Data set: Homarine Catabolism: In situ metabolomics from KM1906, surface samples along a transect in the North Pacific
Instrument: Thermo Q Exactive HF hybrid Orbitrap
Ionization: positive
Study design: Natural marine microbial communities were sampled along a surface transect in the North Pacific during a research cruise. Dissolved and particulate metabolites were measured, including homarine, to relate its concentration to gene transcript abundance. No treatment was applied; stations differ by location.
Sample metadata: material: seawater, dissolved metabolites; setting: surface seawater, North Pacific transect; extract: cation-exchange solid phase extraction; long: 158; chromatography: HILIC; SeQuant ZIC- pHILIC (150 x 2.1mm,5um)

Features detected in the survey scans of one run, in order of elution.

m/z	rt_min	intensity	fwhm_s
230.175	3.95	1.8e4	4
104.037	3.95	1.6e4	11
229.118	3.95	1.5e4	20
148.035	3.95	1.5e4	16
493.328	3.96	2.3e4	7
112.112	3.96	1.9e4	21
227.314	3.96	1.9e4	16
288.253	3.96	1.7e4	46
158.081	3.96	1.7e4	53
460.270	3.96	1.6e4	38
315.301	3.98	4.4e4	43
680.481	3.98	2.4e4	47
709.516	3.98	1.7e4	9
319.055	3.98	1.6e4	12
111.067	3.99	2.9e4	15
150.078	3.99	1.9e4	27
278.212	3.99	1.7e4	60
140.082	4.01	1.9e4	87
72.045	4.02	2.3e4	46
382.877	4.02	1.9e4	51
157.069	4.02	1.9e4	29
166.050	4.04	2.7e4	63
521.359	4.05	2.1e4	16
338.057	4.05	2.0e4	36
264.160	4.05	1.8e4	40
115.087	4.07	5.1e4	32
175.050	4.07	2.1e4	46
136.112	4.07	1.7e4	45
162.055	4.07	1.7e4	25
144.081	4.07	1.7e4	30
432.239	4.07	1.6e4	15
228.123	4.07	1.5e4	14
708.512	4.08	3.5e4	56
132.121	4.08	1.8e4	73
136.062	4.10	1.6e4	17
251.985	4.10	1.6e4	50
166.975	4.10	1.5e4	20
167.082	4.10	1.5e4	30
246.055	4.12	2.2e4	33
60.058	4.12	2.1e4	58
125.082	4.12	1.9e4	41
106.066	4.12	1.9e4	28
160.097	4.12	1.9e4	13
84.058	4.13	2.8e4	71
165.066	4.13	2.4e4	29
343.154	4.13	2.2e4	74
173.129	4.13	1.8e4	72
97.065	4.16	2.0e4	85
113.035	4.16	1.8e4	38
122.024	4.18	2.1e4	24
391.961	4.18	1.5e4	4
168.123	4.19	1.5e4	39
304.176	4.21	1.6e4	16
216.160	4.21	1.5e4	10
382.131	4.22	1.7e4	90
126.075	4.24	2.2e4	22
334.311	4.24	1.9e4	38
148.039	4.24	1.7e4	48
218.937	4.24	1.6e4	50
360.181	4.26	2.8e4	69
354.994	4.26	2.2e4	18
142.051	4.26	1.6e4	16
422.870	4.26	1.5e4	7
140.034	4.27	4.5e4	19
709.516	4.27	1.8e4	12
552.872	4.27	1.7e4	8
151.097	4.29	2.0e4	66
318.301	4.30	1.7e4	11
437.346	4.32	1.5e4	51
156.991	4.33	1.9e4	31
136.051	4.33	1.9e4	33
438.379	4.33	1.8e4	40
129.139	4.33	1.7e4	11
123.041	4.33	1.5e4	45
306.181	4.33	1.5e4	9
432.239	4.35	1.8e4	12
112.051	4.36	4.3e4	27
218.212	4.36	2.0e4	46
425.267	4.36	1.9e4	8
251.223	4.36	1.8e4	33
202.217	4.38	1.6e4	8
208.181	4.40	1.9e4	45
357.099	4.41	3.1e4	5
382.877	4.41	2.1e4	29
255.075	4.41	1.6e4	11
225.124	4.41	1.5e4	19
383.153	4.46	3.1e4	34
170.045	4.46	2.6e4	23
133.064	4.46	2.0e4	12
302.306	4.47	1.9e4	41
154.050	4.47	1.9e4	39
218.073	4.52	2.1e4	46
123.115	4.54	2.1e4	50
170.154	4.54	1.7e4	47
150.085	4.54	1.7e4	34
97.051	4.55	3.2e4	26
150.128	4.55	2.6e4	11
73.040	4.55	2.2e4	29
96.056	4.57	6.3e4	12
107.061	4.57	5.6e4	7
